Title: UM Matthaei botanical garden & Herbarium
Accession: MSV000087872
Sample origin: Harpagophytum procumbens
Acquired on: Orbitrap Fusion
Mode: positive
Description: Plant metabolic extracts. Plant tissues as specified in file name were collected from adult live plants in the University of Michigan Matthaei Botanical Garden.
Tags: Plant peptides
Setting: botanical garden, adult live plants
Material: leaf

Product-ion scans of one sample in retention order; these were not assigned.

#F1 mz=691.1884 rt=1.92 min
-----
137.060/32
234.990/182
269.011/43
305.010/55
326.044/86
327.049/117
340.024/59
341.029/81
353.033/72
356.054/50
357.061/105
371.042/641
374.067/102
375.073/1000
-----

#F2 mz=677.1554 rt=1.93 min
-----
137.060/44
242.998/103
259.009/36
266.997/50
277.018/152
295.056/66
313.018/146
321.010/37
331.029/140
341.082/43
343.030/61
353.050/125
361.040/1000
369.030/195
-----

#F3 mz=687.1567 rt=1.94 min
-----
158.991/85
187.968/78
234.990/311
269.009/109
274.048/80
305.012/89
333.711/118
333.747/222
340.024/152
341.028/267
341.964/86
353.032/132
371.043/1000
421.011/151
-----

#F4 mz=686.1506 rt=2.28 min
-----
137.060/21
215.972/45
219.982/27
223.976/20
225.992/23
233.982/135
237.992/37
249.992/33
268.003/41
340.024/1000
370.034/168
388.044/28
-----

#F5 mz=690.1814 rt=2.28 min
-----
215.972/109
233.982/114
248.033/63
251.993/56
254.024/79
272.034/126
298.051/44
308.035/47
326.045/774
340.024/604
344.055/157
356.055/339
370.034/214
374.066/1000
-----

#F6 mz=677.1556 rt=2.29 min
-----
137.060/43
242.997/103
266.997/41
277.019/172
295.056/51
301.020/34
303.034/46
313.018/142
331.029/136
341.082/41
343.029/63
353.050/121
361.040/1000
369.030/219
-----

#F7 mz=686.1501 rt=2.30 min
-----
153.821/61
227.765/63
233.983/153
262.926/69
271.014/75
271.041/93
278.896/59
333.699/135
333.738/123
340.024/1000
370.034/126
420.998/107
550.936/61
570.466/62
-----

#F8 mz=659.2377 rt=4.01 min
-----
129.055/103
153.055/43
163.039/1000
164.042/369
221.081/65
325.092/201
326.096/206
513.116/84
533.101/68
549.090/118
551.109/68
586.144/194
586.647/83
631.167/51
-----

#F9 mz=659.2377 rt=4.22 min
-----
129.055/85
153.055/48
163.039/1000
164.042/377
325.092/86
326.096/60
405.050/37
513.116/133
513.619/46
533.096/93
549.090/101
585.642/30
586.143/163
586.646/88
-----

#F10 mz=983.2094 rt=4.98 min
-----
87.098/35
108.060/37
112.133/35
229.876/45
275.803/39
301.071/596
331.081/1000
477.101/199
482.414/42
506.084/39
507.115/278
-----

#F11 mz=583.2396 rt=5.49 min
-----
85.029/46
110.089/37
112.017/32
127.039/40
145.051/44
221.081/1000
299.163/41
317.176/137
335.184/275
342.814/35
403.293/34
-----

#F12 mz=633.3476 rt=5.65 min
-----
331.264/75
333.663/173
333.725/58
349.276/164
367.282/72
385.293/98
547.339/93
589.359/355
633.345/1000
-----

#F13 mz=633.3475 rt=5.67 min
-----
95.948/63
118.046/69
309.008/73
349.273/335
385.294/100
402.779/87
547.346/89
589.354/384
633.345/1000
-----

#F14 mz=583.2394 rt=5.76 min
-----
85.029/37
127.039/26
221.081/1000
223.096/30
246.774/25
299.164/59
317.175/209
333.689/98
335.185/332
352.230/25
404.254/24
420.694/30
456.546/25
469.137/43
-----

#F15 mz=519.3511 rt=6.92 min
-----
177.088/1000
193.119/76
207.099/812
223.131/209
253.141/331
271.111/63
283.151/163
295.187/60
299.062/89
325.198/155
329.193/144
333.811/129
333.850/54
371.240/85
-----

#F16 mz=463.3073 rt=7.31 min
-----
163.073/33
177.089/62
207.099/112
239.126/23
253.141/41
269.136/33
271.107/12
283.152/22
287.055/262
315.177/20
333.805/17
333.842/25
333.912/13
463.303/1000
-----

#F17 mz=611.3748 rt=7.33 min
-----
88.098/24
133.102/30
202.854/23
347.180/252
422.101/24
433.254/191
465.282/56
493.274/302
528.836/25
579.344/49
611.374/1000
-----

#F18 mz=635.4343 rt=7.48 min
-----
131.107/78
163.072/208
177.088/1000
179.104/317
193.120/304
207.099/424
209.114/68
223.130/821
239.125/175
253.141/443
255.155/47
285.166/52
325.198/42
339.213/52
-----

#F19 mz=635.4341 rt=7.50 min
-----
59.050/40
163.073/162
177.088/1000
179.104/266
193.120/290
207.099/405
209.114/99
223.130/764
223.151/50
239.125/153
251.125/57
253.141/333
269.171/42
285.168/50
-----

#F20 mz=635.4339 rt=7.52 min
-----
59.050/55
131.107/48
163.073/156
177.088/1000
179.104/229
193.119/330
207.099/370
209.115/92
223.130/822
239.125/136
251.126/48
253.141/285
255.156/68
325.197/50
-----

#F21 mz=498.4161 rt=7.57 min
-----
137.009/31
153.003/151
155.019/159
171.014/1000
194.030/43
221.102/87
223.118/210
239.113/480
262.129/27
389.289/24
391.306/326
407.301/42
457.388/52
475.400/770
-----

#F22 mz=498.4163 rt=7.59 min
-----
137.009/24
153.003/191
155.019/182
171.014/1000
194.030/45
221.102/54
223.118/149
239.113/357
391.306/195
407.299/21
457.388/25
475.400/307
-----

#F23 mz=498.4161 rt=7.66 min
-----
137.009/28
153.003/169
155.019/189
171.014/1000
194.030/49
221.102/68
223.118/148
239.113/376
262.129/20
391.306/220
407.301/30
457.390/29
475.400/339
-----

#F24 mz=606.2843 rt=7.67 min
-----
177.089/112
178.093/34
207.099/65
223.130/86
224.133/41
253.141/66
254.143/38
459.218/108
519.239/83
546.261/53
547.271/130
574.258/64
591.927/29
606.284/1000
-----

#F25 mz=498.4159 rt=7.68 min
-----
137.009/31
153.003/173
155.019/186
171.014/1000
194.030/45
221.102/65
223.118/151
239.113/330
391.306/206
407.302/25
457.387/24
475.400/348
-----

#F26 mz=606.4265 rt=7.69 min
-----
177.088/1000
178.093/304
193.120/231
207.099/601
208.102/241
223.130/790
224.133/343
253.141/556
254.144/320
295.188/196
372.243/202
459.218/285
519.238/193
547.270/367
-----

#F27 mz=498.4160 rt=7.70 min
-----
137.008/27
153.003/160
155.019/175
171.014/1000
194.030/48
221.102/57
223.118/150
239.113/333
246.134/20
391.306/195
407.302/23
457.389/24
475.400/322
-----

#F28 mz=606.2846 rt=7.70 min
-----
177.088/554
178.092/176
193.120/131
207.099/352
208.102/145
223.130/417
224.133/192
253.141/298
254.144/187
295.188/95
372.243/100
459.218/104
547.270/130
606.284/1000
-----

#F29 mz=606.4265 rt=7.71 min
-----
177.088/1000
178.092/329
193.120/252
207.099/655
208.102/239
223.130/773
224.133/380
253.141/563
254.144/329
295.188/160
296.190/170
372.243/168
459.218/153
547.270/190
-----

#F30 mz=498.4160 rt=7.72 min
-----
137.009/26
153.003/179
155.019/162
171.014/1000
194.030/40
221.102/61
223.118/131
239.113/348
262.130/20
391.306/193
407.301/27
457.390/21
475.400/285
-----

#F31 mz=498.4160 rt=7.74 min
-----
137.009/24
153.003/169
155.019/180
171.014/1000
194.030/51
221.102/63
223.118/149
239.113/345
391.306/191
407.301/30
457.390/24
475.400/306
-----

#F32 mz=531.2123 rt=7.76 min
-----
134.982/24
177.088/96
191.044/141
193.120/23
207.099/34
223.130/41
253.142/28
383.254/20
415.282/19
473.321/22
475.149/60
499.340/283
513.356/58
531.212/1000
-----

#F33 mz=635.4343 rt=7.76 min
-----
131.107/58
163.073/193
177.088/1000
179.104/239
193.120/313
207.099/458
209.115/101
223.130/717
239.125/117
253.141/479
255.157/43
293.171/40
295.188/66
325.199/63
-----

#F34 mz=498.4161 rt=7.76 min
-----
137.009/27
153.003/174
155.019/182
171.014/1000
194.030/50
221.103/69
223.118/154
239.113/360
262.129/21
391.306/209
407.302/25
457.389/31
475.400/342
-----

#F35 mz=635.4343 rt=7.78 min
-----
131.107/50
163.073/182
177.088/1000
179.104/233
193.120/313
207.099/475
209.115/81
223.130/782
239.125/213
253.141/469
255.156/48
285.167/45
295.188/75
325.198/59
-----

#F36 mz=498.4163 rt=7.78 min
-----
137.009/29
153.004/170
155.019/176
171.014/1000
194.030/43
221.102/98
223.118/231
239.113/550
246.134/26
262.129/29
391.306/367
407.301/38
457.389/56
475.400/897
-----

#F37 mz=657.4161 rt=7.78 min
-----
509.306/1000
595.379/996
657.410/157
-----

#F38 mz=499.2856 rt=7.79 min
-----
153.003/79
154.004/29
155.020/64
156.019/25
171.014/319
172.014/110
223.119/26
224.119/28
239.113/87
240.114/65
391.306/24
392.309/75
476.403/147
499.285/1000
-----

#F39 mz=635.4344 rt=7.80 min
-----
131.107/54
163.073/93
177.088/1000
179.104/146
193.120/215
207.099/358
223.130/714
239.125/219
253.141/373
283.149/36
285.167/70
295.187/101
325.201/88
371.240/52
-----

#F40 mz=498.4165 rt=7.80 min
-----
137.008/29
153.003/158
155.019/173
171.014/1000
194.030/49
221.102/70
223.118/155
239.113/353
262.129/21
391.306/197
407.301/27
457.390/29
475.400/310
-----

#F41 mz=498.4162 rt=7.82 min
-----
137.008/30
153.003/178
155.019/196
171.014/1000
194.030/53
221.102/70
223.118/157
239.113/362
391.306/212
407.300/22
457.388/30
475.400/338
-----

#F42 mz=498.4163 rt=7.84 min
-----
137.009/30
153.003/176
155.019/181
171.014/1000
194.030/45
221.102/67
223.118/156
239.113/359
262.129/24
391.306/206
407.300/21
457.390/22
475.400/323
-----

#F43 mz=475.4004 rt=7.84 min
-----
153.003/165
155.019/194
171.014/1000
177.089/229
194.030/51
207.099/161
221.104/46
223.116/139
239.112/369
253.142/154
283.151/46
391.306/214
407.300/53
475.400/459
-----

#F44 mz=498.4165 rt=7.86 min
-----
137.009/32
153.003/181
155.019/179
171.014/1000
194.030/51
221.103/72
223.118/155
239.113/382
246.135/23
262.129/23
391.306/202
407.302/28
457.390/25
475.400/357
-----

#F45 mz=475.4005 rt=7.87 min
-----
153.004/187
155.019/165
171.014/1000
177.088/149
193.120/37
194.030/34
207.099/109
221.103/60
223.117/193
239.112/384
253.140/40
391.306/268
407.300/40
475.400/547
-----

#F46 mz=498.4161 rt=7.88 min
-----
137.008/28
153.003/169
155.019/174
171.014/1000
194.030/50
221.102/57
223.118/141
239.113/355
262.129/21
391.306/192
407.301/27
457.388/24
475.400/319
-----

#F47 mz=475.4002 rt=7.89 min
-----
137.008/34
153.004/207
155.019/199
171.014/1000
177.088/142
193.120/36
194.029/52
209.115/55
221.103/71
223.116/157
239.111/403
391.306/258
431.244/58
475.400/631
-----

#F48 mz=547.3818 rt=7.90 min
-----
163.073/204
177.088/1000
179.104/36
193.120/94
207.099/419
223.130/137
239.125/115
253.141/145
281.171/122
295.188/476
311.182/60
325.198/101
357.224/145
399.271/37
-----

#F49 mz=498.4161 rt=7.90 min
-----
137.009/28
153.003/168
155.019/171
171.014/1000
194.030/51
221.102/65
223.118/141
239.113/353
262.129/21
391.306/185
407.301/26
457.388/21
475.400/312
-----

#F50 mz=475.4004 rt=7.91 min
-----
153.003/200
155.019/193
171.014/1000
177.089/354
207.099/293
209.115/77
221.103/81
223.116/139
239.112/409
251.126/58
253.141/108
281.136/79
391.305/257
475.400/568
-----

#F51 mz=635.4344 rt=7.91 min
-----
163.073/232
177.088/1000
179.104/332
193.120/364
207.099/453
209.115/118
223.130/892
239.125/277
253.141/583
255.156/147
325.198/69
369.224/81
498.935/371
512.948/146
-----

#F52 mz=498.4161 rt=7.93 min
-----
137.009/26
153.003/175
155.019/183
171.014/1000
194.030/44
221.102/70
223.118/147
239.113/367
262.129/21
391.306/209
407.300/22
457.388/23
475.400/340
-----

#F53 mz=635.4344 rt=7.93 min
-----
163.073/191
177.088/961
179.104/317
193.120/332
207.099/429
209.115/128
223.130/1000
239.125/177
253.141/603
255.157/93
269.172/68
285.167/69
369.223/66
498.933/150
-----

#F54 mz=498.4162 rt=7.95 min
-----
137.009/27
153.003/182
155.019/189
171.014/1000
194.030/53
221.102/61
223.118/146
239.113/362
262.129/22
391.306/194
407.301/30
475.400/325
-----

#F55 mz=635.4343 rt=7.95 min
-----
163.073/198
177.088/910
179.104/280
193.120/334
207.099/426
209.115/123
223.130/1000
239.125/190
253.141/555
255.157/86
269.172/78
285.167/66
325.198/59
369.226/65
-----

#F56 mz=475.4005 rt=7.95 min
-----
153.003/146
155.019/151
171.014/1000
177.088/29
194.030/38
221.103/71
223.118/155
239.113/400
262.129/26
391.305/250
421.342/25
434.303/26
457.387/37
475.402/592
-----

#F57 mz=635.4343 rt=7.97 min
-----
131.107/57
163.073/207
177.088/1000
179.104/291
193.120/329
207.099/430
209.114/105
223.130/783
239.125/155
251.126/39
253.141/384
255.157/66
325.198/51
369.225/48
-----

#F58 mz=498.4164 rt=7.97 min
-----
137.008/26
153.003/183
155.019/173
171.014/1000
194.030/52
221.102/64
223.118/151
239.113/356
262.129/20
391.306/197
407.301/29
457.389/28
475.400/319
-----

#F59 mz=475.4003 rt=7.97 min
-----
137.009/31
153.003/193
155.019/156
171.014/1000
177.089/36
194.030/69
221.102/67
223.118/213
239.113/477
262.129/39
391.307/277
407.301/27
439.356/36
475.400/633
-----

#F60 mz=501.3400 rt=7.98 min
-----
59.050/39
131.107/30
173.011/37
177.089/65
193.120/1000
209.151/25
223.130/761
239.161/22
267.157/25
269.172/146
-----
